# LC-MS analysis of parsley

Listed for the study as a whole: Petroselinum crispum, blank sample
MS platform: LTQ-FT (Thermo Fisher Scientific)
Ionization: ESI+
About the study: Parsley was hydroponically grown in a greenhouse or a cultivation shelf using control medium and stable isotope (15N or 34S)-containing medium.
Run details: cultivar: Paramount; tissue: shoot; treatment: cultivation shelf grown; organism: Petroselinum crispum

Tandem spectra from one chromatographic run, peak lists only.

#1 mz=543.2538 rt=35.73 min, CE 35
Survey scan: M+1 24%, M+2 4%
160.9761 100.0; 161.9895 18.1; 526.2791 2.3

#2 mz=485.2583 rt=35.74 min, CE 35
145.0254 9.1; 146.9447 53.6; 163.0003 20.3; 305.0613 29.7; 308.7570 42.9; 320.8029 100.0; 322.8666 9.1; 338.3299 21.6; 338.9547 75.7; 467.1516 13.3

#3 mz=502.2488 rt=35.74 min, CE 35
338.1258 57.8; 373.2302 33.9; 400.0653 24.0; 427.0999 24.7; 458.5357 22.6; 466.3218 38.0; 472.3161 24.8; 484.3453 100.0; 492.9193 57.5; 494.0727 36.7

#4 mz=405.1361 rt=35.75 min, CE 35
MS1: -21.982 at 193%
319.2331 5.7; 361.2052 100.0

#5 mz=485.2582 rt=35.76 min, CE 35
146.8741 48.9; 162.8088 22.6; 302.9150 7.8; 305.0873 32.6; 309.0584 35.5; 320.0561 8.8; 320.8749 100.0; 338.8695 98.2; 353.0495 9.0; 467.1181 18.2

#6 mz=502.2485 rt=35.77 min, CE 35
256.2161 25.0; 321.2707 29.1; 322.2879 21.8; 324.1848 20.7; 340.1028 37.1; 350.1534 38.0; 373.0325 27.5; 428.3210 26.5; 440.2301 28.6; 484.3714 100.0

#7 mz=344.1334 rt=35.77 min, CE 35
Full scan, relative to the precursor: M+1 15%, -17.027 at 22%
146.9588 71.5; 164.9627 100.0; 180.0745 10.7; 181.8955 9.0; 308.2159 2.8; 308.9333 14.7; 326.1251 4.0

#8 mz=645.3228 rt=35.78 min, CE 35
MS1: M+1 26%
308.8970 55.0; 320.9207 29.0; 353.1396 42.0; 484.8944 100.0; 572.3690 79.2; 599.0052 32.2; 615.3959 58.4; 624.1939 35.7; 626.2416 54.5; 627.2833 93.4

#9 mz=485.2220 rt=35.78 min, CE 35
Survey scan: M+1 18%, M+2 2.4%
144.1333 71.5; 161.0141 100.0; 206.0832 4.3; 286.2756 8.1; 322.8981 5.5; 338.9479 4.1; 468.3521 13.7; 469.2960 15.6; 470.1112 4.0; 477.7387 6.9

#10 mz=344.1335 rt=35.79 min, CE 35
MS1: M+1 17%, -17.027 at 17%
146.9664 69.6; 164.9526 100.0; 179.9776 11.6; 181.9593 10.1; 309.1779 10.3; 326.2805 4.6

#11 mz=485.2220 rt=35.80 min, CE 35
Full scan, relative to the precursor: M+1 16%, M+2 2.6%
143.1465 10.7; 144.0096 95.6; 147.0189 4.6; 161.0116 100.0; 339.0617 4.3; 340.0567 3.7; 451.2798 4.4; 467.4439 6.1; 468.3342 14.8; 469.3251 6.8

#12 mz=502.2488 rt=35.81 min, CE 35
322.2001 22.8; 373.1299 37.6; 389.4443 33.9; 415.3032 27.4; 427.1540 50.4; 437.4182 34.5; 458.2878 31.6; 484.2455 100.0; 487.3819 26.3; 493.1808 70.7

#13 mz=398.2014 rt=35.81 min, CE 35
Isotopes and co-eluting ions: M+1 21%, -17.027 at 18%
165.0544 11.4; 183.1640 15.6; 200.9085 22.7; 218.9664 100.0; 258.7462 27.4; 294.8716 77.8; 352.0677 11.3; 379.3688 9.3; 380.1684 21.3; 381.0274 18.6

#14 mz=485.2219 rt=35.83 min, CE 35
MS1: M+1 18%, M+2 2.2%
145.0703 7.8; 146.9817 48.6; 162.9652 20.9; 304.9870 38.4; 308.7775 45.3; 320.2346 22.2; 320.9994 100.0; 322.7531 9.4; 338.8519 96.7; 466.9126 8.9

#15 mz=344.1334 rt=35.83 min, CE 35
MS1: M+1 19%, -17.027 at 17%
147.0043 66.6; 164.9968 100.0; 180.0291 11.5; 182.0314 8.7; 308.3716 4.1; 309.0597 16.6; 326.2510 2.2

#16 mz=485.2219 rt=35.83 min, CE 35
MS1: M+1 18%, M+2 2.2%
143.0209 6.3; 144.0094 94.3; 146.9327 4.4; 161.0598 100.0; 321.7537 7.6; 322.9379 3.5; 338.9974 5.7; 339.8195 9.4; 468.3198 7.7; 469.2292 3.7

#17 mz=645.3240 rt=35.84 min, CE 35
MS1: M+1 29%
263.2599 25.9; 320.9453 36.5; 338.8637 28.7; 464.3937 24.6; 483.3937 30.3; 484.9466 100.0; 572.1115 21.8; 580.2060 25.2; 626.2618 36.9; 627.4293 54.4

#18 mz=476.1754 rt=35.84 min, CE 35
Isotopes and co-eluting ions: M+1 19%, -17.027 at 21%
147.0120 56.7; 165.0525 60.9; 189.0547 25.5; 206.9919 21.3; 261.1660 18.1; 279.0453 100.0; 295.0211 17.5; 309.1068 27.4; 326.8821 44.2; 346.1926 20.2

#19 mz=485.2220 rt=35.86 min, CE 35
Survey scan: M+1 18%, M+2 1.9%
146.9790 53.9; 162.8960 20.3; 305.0777 27.7; 308.3788 18.7; 309.1178 28.0; 320.1020 14.3; 320.9030 100.0; 322.9919 9.0; 338.9084 93.2; 467.1647 8.3

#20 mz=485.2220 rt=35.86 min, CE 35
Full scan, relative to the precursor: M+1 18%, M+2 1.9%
143.9570 100.0; 148.0713 2.6; 161.0726 88.4; 309.9089 3.4; 320.9673 3.7; 321.9484 5.6; 338.8746 5.0; 339.9463 7.0; 468.2747 9.2; 469.3183 4.8

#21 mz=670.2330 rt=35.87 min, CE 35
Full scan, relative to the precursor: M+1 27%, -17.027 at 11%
385.3503 29.8; 442.1169 28.3; 446.7133 29.8; 481.5687 25.3; 606.3605 24.6; 627.3275 30.2; 634.3094 55.3; 641.3713 42.1; 651.2839 77.4; 652.2404 100.0

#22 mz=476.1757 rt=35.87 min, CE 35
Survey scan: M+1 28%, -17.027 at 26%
147.0474 39.7; 164.9718 42.1; 188.9749 28.6; 207.0786 18.4; 279.1587 100.0; 297.0270 15.1; 309.0178 28.5; 312.1191 12.3; 326.8310 24.1; 344.1456 11.8

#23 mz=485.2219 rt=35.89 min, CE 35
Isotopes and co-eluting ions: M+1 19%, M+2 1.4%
144.9376 8.1; 146.8518 38.9; 162.9109 14.9; 305.1257 29.5; 308.1536 7.5; 308.9370 32.1; 320.7961 100.0; 322.8422 7.7; 338.8126 82.2; 353.1802 6.2

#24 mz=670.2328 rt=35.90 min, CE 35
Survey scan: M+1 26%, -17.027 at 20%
442.3475 46.8; 476.2316 18.4; 507.3736 15.8; 508.0666 21.3; 526.1140 16.6; 572.6010 21.7; 651.3658 96.5; 652.2909 100.0; 653.4322 21.6; 660.8979 22.4

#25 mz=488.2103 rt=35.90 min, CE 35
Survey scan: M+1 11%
144.0916 65.1; 144.9757 29.6; 161.0788 100.0; 161.9767 38.1; 324.9071 3.4; 327.2839 8.8; 365.2458 12.2; 444.0857 3.8; 469.2810 8.1; 470.2606 27.1

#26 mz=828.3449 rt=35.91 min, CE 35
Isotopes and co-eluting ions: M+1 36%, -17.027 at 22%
429.4377 28.1; 511.1991 33.5; 540.2184 34.2; 603.5883 45.1; 614.5637 30.7; 678.5343 43.7; 695.6908 40.2; 707.1642 36.8; 805.2560 82.8; 810.2213 100.0

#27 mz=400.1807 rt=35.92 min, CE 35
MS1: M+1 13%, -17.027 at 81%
135.0746 41.9; 213.0189 9.5; 230.9695 23.1; 243.1202 4.4; 329.1281 3.4; 346.9760 43.8; 364.2164 9.2; 365.0202 100.0; 382.1725 4.1; 382.9513 17.7

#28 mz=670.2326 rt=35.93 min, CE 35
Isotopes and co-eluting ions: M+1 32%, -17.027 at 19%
357.3282 26.7; 442.0556 26.1; 508.3307 19.0; 570.5354 17.0; 588.8718 24.0; 617.6476 49.3; 638.6880 17.0; 651.2818 100.0; 652.4062 94.2; 661.4181 52.9

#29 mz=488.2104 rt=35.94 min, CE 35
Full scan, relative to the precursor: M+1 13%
143.0204 10.4; 144.0327 100.0; 145.0735 43.9; 161.0322 99.7; 162.0565 44.9; 341.3015 17.8; 365.1089 10.9; 452.4425 12.1; 469.2372 17.7; 470.2279 33.9

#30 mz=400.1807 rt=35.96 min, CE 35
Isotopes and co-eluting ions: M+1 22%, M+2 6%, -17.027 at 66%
135.0085 40.6; 213.0044 10.1; 231.0903 25.6; 243.0306 5.3; 329.0643 2.5; 347.1536 31.2; 364.8761 100.0; 382.7462 18.9
